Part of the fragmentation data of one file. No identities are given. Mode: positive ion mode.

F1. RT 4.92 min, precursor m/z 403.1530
130.029 (14), 130.065 (30), 147.056 (100), 148.058 (11), 157.076 (18), 169.076 (15), 171.056 (42), 175.087 (15), 183.092 (21), 199.050 (17)

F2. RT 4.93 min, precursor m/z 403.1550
147.057 (82), 169.078 (12), 171.057 (32), 183.094 (20), 199.053 (100), 200.056 (14), 203.084 (13), 211.089 (61), 212.093 (10), 239.085 (13)

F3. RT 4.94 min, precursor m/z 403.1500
130.029 (13), 130.066 (30), 147.056 (100), 148.059 (10), 157.077 (15), 169.077 (14), 171.056 (41), 175.088 (13), 183.093 (20), 199.051 (15)

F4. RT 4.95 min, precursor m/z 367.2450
104.049 (8), 130.028 (16), 130.064 (39), 147.054 (100), 148.057 (10), 157.074 (12), 169.074 (9), 171.054 (22), 175.086 (9), 183.090 (10)

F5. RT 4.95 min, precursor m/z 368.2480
208.107 (55), 237.141 (58), 238.143 (96), 239.149 (100), 261.149 (62), 262.153 (75), 264.172 (70), 276.172 (57), 277.175 (99), 308.219 (49)

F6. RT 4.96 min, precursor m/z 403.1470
130.029 (13), 130.065 (32), 147.056 (100), 148.059 (10), 157.076 (15), 169.076 (14), 171.056 (43), 175.087 (13), 183.092 (21), 199.051 (15)

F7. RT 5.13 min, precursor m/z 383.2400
264.170 (4), 290.174 (3), 305.197 (29), 306.204 (27), 307.213 (68), 308.216 (16), 365.217 (15), 366.226 (100), 367.229 (28), 368.233 (4)

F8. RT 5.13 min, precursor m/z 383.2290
238.144 (12), 265.167 (4), 290.174 (10), 291.182 (10), 292.189 (9), 305.198 (14), 306.205 (14), 307.214 (100), 308.217 (27), 366.226 (5)

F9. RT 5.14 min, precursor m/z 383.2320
238.147 (11), 265.171 (4), 290.178 (10), 291.185 (9), 292.192 (8), 305.201 (12), 306.208 (13), 307.217 (100), 308.221 (27), 366.230 (5)

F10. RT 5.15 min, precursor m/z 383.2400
237.140 (31), 238.148 (100), 239.151 (20), 265.171 (27), 275.155 (22), 277.172 (24), 291.187 (44), 292.195 (72), 307.219 (92), 308.221 (22)

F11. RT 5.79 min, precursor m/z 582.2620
105.070 (16), 119.083 (11), 121.063 (28), 124.037 (57), 131.047 (100), 133.064 (21), 149.059 (28), 149.093 (20), 159.043 (12), 164.034 (33)

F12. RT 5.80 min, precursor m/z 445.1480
147.053 (8), 199.048 (6), 199.085 (6), 229.095 (7), 257.090 (100), 258.093 (18), 299.100 (25), 300.103 (6), 403.136 (4), 445.146 (17)

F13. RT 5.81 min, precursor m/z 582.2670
105.067 (33), 106.027 (27), 124.036 (67), 131.047 (100), 148.036 (59), 149.054 (40), 202.045 (60), 283.125 (31), 288.122 (27), 542.226 (41)

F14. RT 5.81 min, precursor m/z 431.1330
115.071 (29), 257.087 (100), 269.125 (27), 285.080 (41), 313.887 (24), 392.421 (21), 393.137 (21), 414.720 (31), 417.178 (34), 426.154 (21)

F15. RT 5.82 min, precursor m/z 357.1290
147.052 (14), 183.087 (11), 211.082 (24), 300.080 (16), 301.087 (11), 312.107 (39), 313.109 (11), 340.101 (100), 341.103 (31), 357.127 (58)

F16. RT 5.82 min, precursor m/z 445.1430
147.053 (12), 169.072 (13), 183.088 (13), 199.081 (9), 211.082 (19), 229.092 (100), 230.095 (16), 257.086 (90), 258.090 (18), 299.095 (8)

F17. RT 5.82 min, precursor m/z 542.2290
106.027 (20), 122.058 (17), 148.036 (100), 149.040 (12), 160.037 (9), 202.046 (50), 225.086 (10), 253.118 (16), 265.117 (9), 283.127 (20)

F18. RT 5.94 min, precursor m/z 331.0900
271.067 (2), 272.075 (6), 287.100 (34), 288.103 (7), 299.064 (63), 300.067 (12), 301.068 (2), 331.091 (100)

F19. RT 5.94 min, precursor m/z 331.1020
255.075 (9), 256.081 (8), 257.054 (4), 271.070 (9), 272.078 (100), 273.081 (21), 287.102 (55), 288.105 (11), 299.066 (80), 300.070 (16)

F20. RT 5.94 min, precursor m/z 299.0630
200.054 (33), 228.050 (30), 242.029 (16), 243.036 (8), 243.074 (12), 257.090 (14), 271.070 (28), 284.042 (100), 285.045 (19), 299.066 (34)

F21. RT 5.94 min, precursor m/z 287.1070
145.070 (18), 173.066 (12), 201.062 (100), 202.066 (16), 215.078 (9), 227.079 (10), 229.058 (65), 230.062 (10), 243.074 (16), 257.054 (24)

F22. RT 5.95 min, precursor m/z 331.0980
255.071 (9), 256.078 (8), 257.050 (5), 271.066 (10), 272.074 (100), 273.077 (20), 287.098 (57), 288.101 (11), 299.061 (84), 300.064 (17)

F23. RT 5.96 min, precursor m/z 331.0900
201.059 (15), 228.048 (18), 229.055 (43), 243.071 (14), 244.079 (11), 257.052 (65), 272.076 (100), 273.079 (18), 284.039 (38), 299.063 (40)

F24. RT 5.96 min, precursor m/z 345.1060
197.066 (54), 201.061 (73), 214.069 (43), 215.077 (41), 229.057 (61), 242.066 (59), 243.073 (100), 257.052 (38), 269.054 (46), 271.069 (54)

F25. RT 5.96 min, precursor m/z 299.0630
257.056 (1), 271.071 (3), 299.067 (100)

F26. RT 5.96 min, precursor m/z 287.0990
244.084 (5), 256.084 (10), 257.055 (6), 257.090 (4), 272.080 (100), 273.083 (21), 274.086 (3)

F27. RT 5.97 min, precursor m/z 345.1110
240.087 (15), 242.066 (16), 243.074 (37), 257.091 (49), 258.095 (13), 270.062 (16), 271.071 (100), 272.074 (21), 298.059 (27), 313.083 (13)

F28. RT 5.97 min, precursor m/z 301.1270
185.067 (29), 197.068 (54), 201.063 (21), 213.063 (24), 214.071 (50), 215.078 (42), 242.067 (54), 243.075 (100), 257.091 (34), 271.071 (56)

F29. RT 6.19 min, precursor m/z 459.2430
177.053 (95), 215.140 (47), 233.151 (82), 247.168 (51), 265.177 (100), 266.180 (23), 427.207 (86), 428.209 (28), 441.223 (92), 442.226 (34)

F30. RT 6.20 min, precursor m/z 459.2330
121.062 (23), 131.046 (53), 139.072 (28), 149.057 (18), 149.093 (48), 177.051 (100), 187.144 (15), 215.138 (24), 233.149 (33), 247.164 (15)

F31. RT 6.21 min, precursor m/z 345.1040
197.057 (53), 213.052 (35), 214.060 (57), 215.067 (45), 242.055 (75), 243.062 (100), 257.078 (32), 269.042 (62), 270.050 (42), 271.057 (57)

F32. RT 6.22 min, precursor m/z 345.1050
102.034 (8), 110.020 (8), 111.020 (7), 112.019 (3), 286.085 (5), 301.107 (100), 302.110 (19), 313.070 (62), 314.073 (13), 315.076 (3)

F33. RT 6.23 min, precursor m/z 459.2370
105.068 (22), 119.083 (14), 121.062 (34), 131.046 (100), 131.081 (14), 139.072 (23), 149.054 (12), 149.093 (39), 159.113 (14), 177.051 (26)

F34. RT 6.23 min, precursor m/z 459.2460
103.053 (42), 105.067 (26), 107.047 (16), 107.085 (12), 119.083 (18), 121.063 (38), 131.047 (100), 131.084 (18), 139.073 (23), 149.094 (19)

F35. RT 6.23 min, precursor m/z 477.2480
177.052 (9), 233.150 (10), 251.160 (13), 265.175 (15), 283.186 (26), 345.163 (12), 427.204 (13), 459.230 (100), 460.233 (30), 461.236 (6)

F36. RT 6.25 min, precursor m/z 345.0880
209.044 (2), 271.062 (4), 285.074 (5), 286.083 (7), 301.107 (100), 302.111 (19), 303.115 (5), 304.047 (5), 313.069 (68), 314.073 (15)

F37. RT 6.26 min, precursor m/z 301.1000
240.081 (5), 257.082 (37), 258.086 (14), 268.076 (9), 269.078 (6), 271.062 (100), 272.063 (16), 285.075 (5), 286.085 (61), 287.088 (10)

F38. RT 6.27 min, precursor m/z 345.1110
115.054 (8), 168.056 (6), 209.043 (18), 286.081 (9), 301.106 (100), 302.110 (23), 303.112 (5), 304.048 (7), 313.069 (76), 314.073 (13)

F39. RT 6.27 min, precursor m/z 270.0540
168.054 (94), 169.060 (31), 185.057 (55), 196.049 (42), 197.057 (59), 199.036 (51), 213.052 (100), 214.058 (55), 225.051 (32), 241.045 (50)

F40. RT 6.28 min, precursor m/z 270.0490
196.048 (12), 213.049 (12), 214.057 (13), 224.042 (9), 241.044 (12), 242.052 (49), 243.057 (11), 253.044 (10), 255.023 (10), 270.047 (100)

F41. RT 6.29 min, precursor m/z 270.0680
168.054 (82), 171.042 (31), 185.056 (47), 196.048 (42), 197.056 (52), 199.036 (37), 213.051 (100), 214.057 (56), 225.051 (27), 241.046 (50)

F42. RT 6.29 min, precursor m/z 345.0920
122.033 (21), 136.012 (96), 138.028 (55), 150.027 (33), 151.035 (27), 165.051 (35), 166.022 (70), 179.029 (49), 181.045 (33), 209.040 (100)

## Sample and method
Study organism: Fungi
Mass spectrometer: Xevo G2-S QTof
Extract: ethyl acetate
Medium: solid medium
Material: fungal culture extract
Method: Xevo G2-S QTof, C18 reverse phase, ESI positive
Project: Fungi from Brazilian Amazon -.
